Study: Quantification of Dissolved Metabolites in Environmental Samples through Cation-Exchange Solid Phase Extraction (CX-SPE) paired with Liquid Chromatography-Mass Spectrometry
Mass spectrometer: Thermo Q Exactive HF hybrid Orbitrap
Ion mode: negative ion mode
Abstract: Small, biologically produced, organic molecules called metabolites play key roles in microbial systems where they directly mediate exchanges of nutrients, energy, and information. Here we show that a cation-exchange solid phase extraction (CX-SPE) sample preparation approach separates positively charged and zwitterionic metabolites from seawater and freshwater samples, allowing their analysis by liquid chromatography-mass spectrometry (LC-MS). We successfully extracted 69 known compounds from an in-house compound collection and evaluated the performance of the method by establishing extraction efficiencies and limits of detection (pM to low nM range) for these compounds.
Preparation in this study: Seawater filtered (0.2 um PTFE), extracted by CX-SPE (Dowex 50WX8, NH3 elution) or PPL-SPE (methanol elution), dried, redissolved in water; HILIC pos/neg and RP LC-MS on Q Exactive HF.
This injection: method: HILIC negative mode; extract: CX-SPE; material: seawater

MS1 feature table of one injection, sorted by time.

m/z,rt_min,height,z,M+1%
214.080,7.61,2.3e5,-,-
152.002,7.61,5.4e4,-,-
227.131,7.61,5.4e4,-,-
137.024,7.63,4.9e4,-,-
259.937,7.63,3.7e4,-,-
121.051,7.64,2.2e5,-,-
130.040,7.64,2.0e5,-,-
125.035,7.64,9.1e4,-,-
178.996,7.64,6.8e4,-,-
125.899,7.64,6.2e4,-,-
200.094,7.64,5.6e4,-,-
76.987,7.64,5.2e4,-,-
133.040,7.64,4.5e4,-,-
139.051,7.64,4.3e4,-,-
133.059,7.64,4.2e4,-,-
84.044,7.64,4.0e4,-,-
228.089,7.64,3.7e4,-,-
94.029,7.66,8.7e4,-,-
162.078,7.66,5.5e4,-,-
161.083,7.66,5.3e4,-,-
196.025,7.66,4.2e4,-,-
216.089,7.66,4.0e4,-,-
145.983,7.66,3.6e4,-,-
152.071,7.66,3.5e4,-,-
152.986,7.67,1.4e5,-,-
191.057,7.67,4.0e4,-,-
90.009,7.69,1.1e5,-,-
160.051,7.69,4.1e4,-,-
183.052,7.71,5.0e4,-,-
61.027,7.74,6.1e4,-,-
184.085,7.74,5.7e4,-,-
123.970,7.75,9.2e4,-,-
125.899,7.75,6.4e4,-,-
136.936,7.75,4.8e4,-,-
94.963,7.75,4.6e4,-,-
79.956,7.77,2.5e5,-,-
119.034,7.77,1.1e5,-,-
184.001,7.77,6.2e4,-,-
157.086,7.77,4.7e4,-,-
203.489,7.78,9.4e4,-,-
257.939,7.78,8.9e4,-,-
193.050,7.78,6.0e4,-,-
122.085,7.78,5.0e4,-,-
384.080,7.78,4.9e4,-,-
139.975,7.78,3.7e4,-,-
200.173,7.78,3.5e4,-,-
194.973,7.80,8.8e4,-,-
234.922,7.80,4.6e4,-,-
560.876,7.80,4.4e4,-,-
95.984,7.80,4.1e4,-,-
240.088,7.80,3.5e4,-,-
84.027,7.80,3.5e4,-,-
265.148,7.83,4.4e4,-,-
127.075,7.83,3.7e4,-,-
121.051,7.85,1.4e5,-,-
61.001,7.85,1.2e5,-,-
157.011,7.85,5.4e4,-,-
215.010,7.85,4.4e4,-,-
108.995,7.85,4.1e4,-,-
377.983,7.85,3.7e4,-,-
79.956,7.86,2.5e5,-,-
250.037,7.86,2.4e5,-,-
133.040,7.86,4.2e4,-,-
93.972,7.86,4.2e4,-,-
208.042,7.86,3.9e4,-,-
199.007,7.86,3.6e4,-,-
109.991,7.88,2.0e5,-,-
61.998,7.88,6.1e4,-,-
227.129,7.88,5.1e4,-,-
139.998,7.88,4.1e4,-,-
100.052,7.89,6.6e4,-,-
132.029,7.89,4.0e4,-,-
126.904,7.91,5.2e4,-,-
132.867,7.92,1.3e5,-,-
137.986,7.92,1.1e5,-,-
227.057,7.92,5.5e4,-,-
257.240,7.92,4.3e4,-,-
61.036,7.94,7.2e4,-,-
257.090,7.94,3.5e4,-,-
212.132,7.96,6.0e4,-,-
124.001,7.96,3.8e4,-,-
148.051,7.97,2.7e5,-,-
131.035,7.97,2.5e5,-,-
163.062,7.97,2.3e5,-,-
130.040,7.97,2.3e5,-,-
107.043,7.97,2.2e5,-,-
136.051,7.97,2.1e5,-,-
118.040,7.97,2.1e5,-,-
133.051,7.97,2.1e5,-,-
124.051,7.97,1.8e5,-,-
122.035,7.97,1.8e5,-,-
66.009,7.97,1.6e5,-,-
175.062,7.97,1.3e5,-,-
147.067,7.97,1.2e5,-,-
177.078,7.97,1.2e5,-,-
173.082,7.97,1.1e5,-,-
108.019,7.97,9.8e4,-,-
121.040,7.97,9.3e4,-,-
146.072,7.97,9.1e4,-,-
149.046,7.97,8.8e4,-,-
135.067,7.97,7.9e4,-,-
162.078,7.97,7.3e4,-,-
119.061,7.97,5.6e4,-,-
183.067,7.97,5.6e4,-,-
160.051,7.97,5.4e4,-,-
216.089,7.97,5.3e4,-,-
191.093,7.97,4.5e4,-,-
84.019,7.97,4.3e4,-,-
188.057,7.97,4.3e4,-,-
123.019,7.97,4.1e4,-,-
120.019,7.97,4.1e4,-,-
204.089,7.97,4.1e4,-,-
84.027,7.97,4.0e4,-,-
114.935,7.99,2.3e5,-,-
160.062,7.99,5.0e4,-,-
196.025,7.99,4.8e4,-,-
98.035,7.99,3.9e4,-,-
272.019,8.00,1.6e5,-,-
61.002,8.00,1.5e5,-,-
165.077,8.00,6.5e4,-,-
118.050,8.00,6.0e4,-,-
241.218,8.00,4.0e4,-,-
379.138,8.00,3.8e4,-,-
273.077,8.00,3.8e4,-,-
73.028,8.02,1.8e5,-,-
90.009,8.02,9.4e4,-,-
158.072,8.02,3.6e4,-,-
116.928,8.04,1.5e5,-,-
117.091,8.04,5.2e4,-,-
234.921,8.04,4.4e4,-,-
167.053,8.05,1.3e5,-,-
133.040,8.05,6.1e4,-,-
89.013,8.05,5.3e4,-,-
225.089,8.05,4.5e4,-,-
139.050,8.05,3.7e4,-,-
114.935,8.07,2.4e5,-,-
281.249,8.07,6.9e4,-,-
119.946,8.07,4.4e4,-,-
215.056,8.07,4.4e4,-,-
258.922,8.07,3.7e4,-,-
348.870,8.08,5.7e4,-,-
227.997,8.08,4.6e4,-,-
138.030,8.10,3.7e4,-,-
395.091,8.10,3.5e4,-,-
124.051,8.13,1.1e5,-,-
161.083,8.13,5.2e4,-,-
188.057,8.13,3.7e4,-,-
126.030,8.13,3.6e4,-,-
202.073,8.15,6.2e4,-,-
188.093,8.15,3.6e4,-,-
238.128,8.16,3.5e4,-,-
136.936,8.18,5.4e4,-,-
139.975,8.18,3.7e4,-,-
87.008,8.20,1.2e5,-,-
212.131,8.20,6.9e4,-,-
201.113,8.23,2.2e5,-,-
310.130,8.23,5.2e4,-,-
93.045,8.23,5.2e4,-,-
137.035,8.24,1.2e5,-,-
215.010,8.24,4.2e4,-,-
130.050,8.24,3.7e4,-,-
151.062,8.24,3.7e4,-,-
100.052,8.26,8.8e4,-,-
292.892,8.26,4.3e4,-,-
162.030,8.26,3.5e4,-,-
63.991,8.27,4.4e4,-,-
114.935,8.29,2.3e5,-,-
167.053,8.29,1.4e5,-,-
115.075,8.29,1.4e5,-,-
124.051,8.29,8.3e4,-,-
229.072,8.31,4.7e4,-,-
152.035,8.31,4.2e4,-,-
135.029,8.31,3.6e4,-,-
379.138,8.31,3.5e4,-,-
189.983,8.32,8.1e4,-,-
122.035,8.34,1.3e5,-,-
124.051,8.34,1.2e5,-,-
190.002,8.34,9.5e4,-,-
61.998,8.34,6.9e4,-,-
135.067,8.34,5.8e4,-,-
178.815,8.34,5.0e4,-,-
227.127,8.34,4.7e4,-,-
167.053,8.35,1.1e5,-,-
243.088,8.35,5.1e4,-,-
292.005,8.37,1.1e5,-,-
212.017,8.37,7.3e4,-,-
255.882,8.37,6.6e4,-,-
253.884,8.37,6.4e4,-,-
169.849,8.37,5.9e4,-,-
94.962,8.37,5.0e4,-,-
234.042,8.37,4.2e4,-,-
224.763,8.37,4.1e4,-,-
290.007,8.38,1.1e5,-,-
222.765,8.38,4.8e4,-,-
173.035,8.38,4.1e4,-,-
256.879,8.38,3.6e4,-,-
392.997,8.38,3.5e4,-,-
332.860,8.40,2.5e5,-,-
182.825,8.40,1.8e5,-,-
165.894,8.40,1.3e5,-,-
